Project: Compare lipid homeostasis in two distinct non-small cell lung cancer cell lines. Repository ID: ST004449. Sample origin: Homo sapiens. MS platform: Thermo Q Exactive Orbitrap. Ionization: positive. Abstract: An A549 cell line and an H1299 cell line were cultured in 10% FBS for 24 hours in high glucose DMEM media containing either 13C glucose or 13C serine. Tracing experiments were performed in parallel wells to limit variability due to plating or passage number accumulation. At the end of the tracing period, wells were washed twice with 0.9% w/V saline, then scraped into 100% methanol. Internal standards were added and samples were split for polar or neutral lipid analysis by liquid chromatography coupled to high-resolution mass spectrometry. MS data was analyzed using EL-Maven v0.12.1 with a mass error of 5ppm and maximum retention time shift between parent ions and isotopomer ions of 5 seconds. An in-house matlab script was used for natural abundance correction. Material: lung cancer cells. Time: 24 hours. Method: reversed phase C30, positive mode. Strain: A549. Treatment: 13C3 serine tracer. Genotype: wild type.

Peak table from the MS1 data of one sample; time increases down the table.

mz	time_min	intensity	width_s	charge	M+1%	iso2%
227.212	2.23	2.1e5	8	-	-	-
347.327	2.24	3.2e5	8	-	-	-
322.238	2.24	2.1e5	8	1	22	-
209.190	2.24	1.4e5	11	-	-	-
200.165	2.26	1.7e5	9	-	-	-
415.303	2.26	1.8e5	9	-	-	-
343.154	2.30	3.2e5	8	1	25	-
402.228	2.30	2.2e5	7	-	-	-
429.282	2.40	4.6e5	11	1	21	-
475.324	2.44	3.1e5	12	-	-	-
399.251	2.45	2.3e5	12	1	24	-
338.267	2.45	2.3e5	11	1	17	-
362.346	2.47	1.6e5	11	-	-	-
257.230	2.48	2.1e5	13	-	-	-
324.217	2.60	1.5e5	14	-	-	-
279.159	2.60	1.5e5	15	1	18	-
413.287	2.67	1.5e5	15	-	-	-
473.345	2.68	1.6e5	15	-	-	-
489.340	2.70	3.7e5	15	1	24	-
443.298	2.70	3.2e5	14	1	24	-
352.282	2.88	3.5e5	14	1	20	-
374.338	2.88	1.5e5	15	-	-	-
211.169	2.88	1.4e5	16	-	-	-
241.228	2.88	2.6e5	17	1	17	-
227.212	2.88	2.0e5	16	-	-	-
271.246	2.90	4.6e5	16	-	-	-
376.362	2.90	3.0e5	16	-	-	-
503.356	3.06	2.4e5	15	1	25	-
487.361	3.06	1.6e5	15	-	-	-
369.261	3.08	1.5e5	14	-	-	-
307.334	3.37	4.5e5	21	1	19	3
289.323	3.37	3.3e5	21	1	19	-
496.340	4.47	2.1e5	28	1	28	-
360.363	4.50	4.3e5	27	-	-	-
387.230	4.76	1.6e5	19	1	27	-
668.349	5.09	3.1e5	28	1	38	-
448.364	5.19	3.0e5	21	-	-	-
259.190	5.84	3.5e5	20	1	15	-
374.326	5.86	2.6e5	20	1	22	3
332.279	5.88	1.7e5	20	1	22	-
582.208	6.73	1.6e5	20	1	51	-
524.372	7.99	1.6e5	32	-	-	-
497.468	9.59	1.5e5	54	-	-	-
718.618	9.99	3.2e5	49	1	28	6
763.676	9.99	2.9e5	46	1	26	7
697.646	10.14	2.4e5	45	-	-	-
657.227	10.40	1.5e5	14	-	-	-
656.226	10.43	2.5e5	14	-	-	-
431.384	10.59	1.4e5	13	-	-	-
408.311	10.76	4.0e5	125	-	-	-
363.253	11.08	2.1e5	159	-	-	-
526.316	11.12	1.6e5	103	-	-	-
541.335	11.20	2.6e5	229	-	-	-
217.018	11.20	1.5e5	20	-	-	-
402.358	11.77	2.1e5	12	1	26	-
393.290	11.97	1.9e5	10	-	-	-
279.159	11.98	3.3e5	12	-	-	-
585.313	11.98	1.5e5	12	1	33	-
413.266	12.00	2.7e5	10	1	29	-
451.361	12.01	2.0e5	11	1	18	-
702.648	12.01	2.8e5	51	-	-	-
764.678	12.11	2.6e5	119	-	-	-
379.299	12.17	2.8e5	11	-	-	-
393.297	12.23	2.8e5	9	-	-	-
259.190	12.25	3.1e5	11	1	18	-
719.621	12.36	2.8e5	122	-	-	-
739.601	12.37	1.5e5	17	1	49	-
443.268	12.38	2.4e5	11	1	26	-
341.305	12.40	3.5e5	11	1	25	-
397.271	12.40	3.3e5	11	1	25	8
606.468	12.40	1.5e5	62	-	-	-
732.688	12.49	1.4e5	54	-	-	-
518.376	12.53	3.0e5	9	1	33	-
635.489	12.60	1.5e5	38	-	-	-
625.588	12.61	4.6e5	20	1	44	11
532.436	12.70	4.0e5	9	1	34	9
437.342	12.70	3.3e5	14	1	33	-
635.990	12.73	1.4e5	14	-	-	-
789.718	12.81	4.5e5	17	-	-	-
740.576	12.82	1.8e5	16	-	-	-
562.401	12.82	1.6e5	9	1	38	-
520.354	12.85	2.4e5	8	1	41	-
739.572	12.86	3.3e5	13	-	-	-
401.341	12.86	1.4e5	9	-	-	-
384.325	12.87	3.9e5	17	-	-	-
790.723	12.87	2.5e5	16	-	-	-
664.510	12.87	1.8e5	30	2	84	-
703.213	12.90	1.9e5	9	-	-	-
645.630	12.92	1.8e5	14	-	-	-
702.213	12.93	2.8e5	8	-	-	-
730.245	12.94	3.7e5	9	1	64	60
663.639	12.95	3.1e5	13	-	-	-
876.682	12.95	1.9e5	12	1	34	-
739.702	12.96	1.4e5	8	-	-	-
875.679	12.97	2.8e5	12	-	-	-
725.687	12.97	1.8e5	12	-	-	-
664.643	12.97	1.7e5	15	-	-	-
740.725	12.97	1.4e5	10	-	-	-
574.317	12.98	3.2e5	274	-	-	-
754.739	12.99	3.9e5	16	1	52	17
504.360	12.99	2.8e5	9	-	-	-
388.378	13.08	3.0e5	32	-	-	-
575.319	13.08	1.4e5	29	-	-	-
703.651	13.15	2.8e5	16	-	-	-
732.688	13.15	2.1e5	21	-	-	-
687.603	13.17	2.2e5	36	-	-	-
693.531	13.17	1.4e5	30	2	84	-
626.591	13.19	3.7e5	97	-	-	-
466.259	13.19	2.8e5	261	-	-	-
432.274	13.19	1.9e5	219	-	-	-
723.052	13.38	1.6e5	14	-	-	-
368.425	13.47	3.9e5	11	1	38	-
722.551	13.48	1.7e5	15	-	-	-
815.733	13.51	2.7e5	5	-	-	-
664.642	13.53	4.2e5	17	-	-	-
577.446	13.53	1.7e5	7	-	-	-
728.714	13.55	3.4e5	44	-	-	-
788.608	13.55	1.5e5	29	-	-	-
647.634	13.56	1.4e5	6	-	-	-
685.662	13.59	3.3e5	26	-	-	-
769.748	13.59	1.5e5	16	-	-	-
668.610	13.59	1.5e5	9	-	-	-
751.570	13.62	1.7e5	12	-	-	-
646.632	13.65	3.3e5	16	-	-	-
758.676	13.69	2.9e5	105	-	-	-
876.682	13.71	3.0e5	67	-	-	-
740.725	13.72	2.5e5	48	-	-	-
401.352	13.73	1.8e5	36	-	-	-
741.728	13.78	1.8e5	43	-	-	-
755.742	13.79	3.0e5	63	-	-	-
1081.994	13.86	1.6e5	18	1	82	-
665.565	13.87	2.3e5	11	-	-	-
1102.966	13.90	2.0e5	22	-	-	-
741.578	13.92	1.9e5	39	-	-	-
934.639	13.93	2.1e5	5	-	-	-
962.671	13.95	2.3e5	5	1	47	-
790.724	13.96	3.7e5	52	-	-	-
1101.963	13.96	2.3e5	20	-	-	-
548.426	13.96	1.4e5	17	-	-	-
703.650	14.01	3.7e5	7	-	-	-
503.364	14.02	1.6e5	11	-	-	-
443.307	14.02	1.5e5	11	-	-	-
608.480	14.03	2.3e5	10	-	-	-
379.299	14.04	1.8e5	8	-	-	-
417.377	14.13	2.1e5	73	-	-	-
763.702	14.13	1.7e5	12	-	-	-
336.326	14.15	3.3e5	10	1	22	-
354.336	14.15	2.1e5	7	-	-	-
390.313	14.15	1.9e5	6	-	-	-
716.636	14.16	2.2e5	25	-	-	-
680.639	14.17	3.6e5	106	-	-	-
739.703	14.17	3.6e5	18	1	40	-
476.397	14.17	2.7e5	7	1	37	-
585.240	14.17	2.6e5	8	-	-	-
454.342	14.19	4.1e5	7	1	22	-
663.453	14.19	1.8e5	17	-	-	-
788.723	14.19	1.7e5	10	-	-	-
492.332	14.19	1.7e5	16	-	-	-
463.402	14.19	1.7e5	10	-	-	-
526.316	14.20	1.9e5	15	-	-	-
441.297	14.20	1.6e5	13	-	-	-
735.671	14.22	3.0e5	11	-	-	-
217.018	14.22	2.3e5	11	-	-	-
897.653	14.22	2.1e5	71	-	-	-
533.339	14.23	4.7e5	8	1	33	-
695.666	14.23	2.6e5	34	1	61	-
665.565	14.25	1.9e5	9	-	-	-
797.687	14.25	1.4e5	16	1	80	-
715.633	14.26	4.7e5	22	-	-	-
730.567	14.26	1.5e5	66	-	-	-
829.585	14.32	2.2e5	7	-	-	-
251.047	14.32	1.5e5	7	-	-	-
828.563	14.32	1.5e5	6	-	-	-
475.297	14.33	3.4e5	5	1	31	-
822.481	14.33	2.2e5	7	1	49	-
802.554	14.34	1.7e5	5	-	-	-
548.386	14.34	1.6e5	7	-	-	-
801.552	14.36	1.7e5	10	-	-	-
804.264	14.40	4.3e5	7	-	-	-
776.232	14.40	4.0e5	7	1	72	56
805.265	14.43	3.6e5	7	1	75	48
777.718	14.51	2.6e5	30	-	-	-
784.525	14.55	3.9e5	20	1	45	-
711.639	14.58	1.6e5	29	-	-	-
674.619	14.58	1.4e5	8	-	-	-
788.724	14.59	4.1e5	28	-	-	-
751.631	14.59	2.7e5	25	1	50	-
802.739	14.61	1.5e5	37	-	-	-
786.523	14.62	1.6e5	8	1	56	-
466.380	14.64	2.1e5	84	-	-	-
711.688	14.65	4.4e5	30	-	-	-
693.629	14.65	1.7e5	16	-	-	-
518.376	14.66	1.4e5	9	-	-	-
647.422	14.67	2.5e5	7	1	45	-
773.690	14.74	1.7e5	22	-	-	-
665.565	14.75	1.6e5	7	-	-	-
730.569	14.85	1.4e5	30	-	-	-
810.541	14.86	3.1e5	20	1	51	-
710.490	14.86	2.8e5	8	1	57	-
718.646	14.88	2.2e5	33	-	-	-
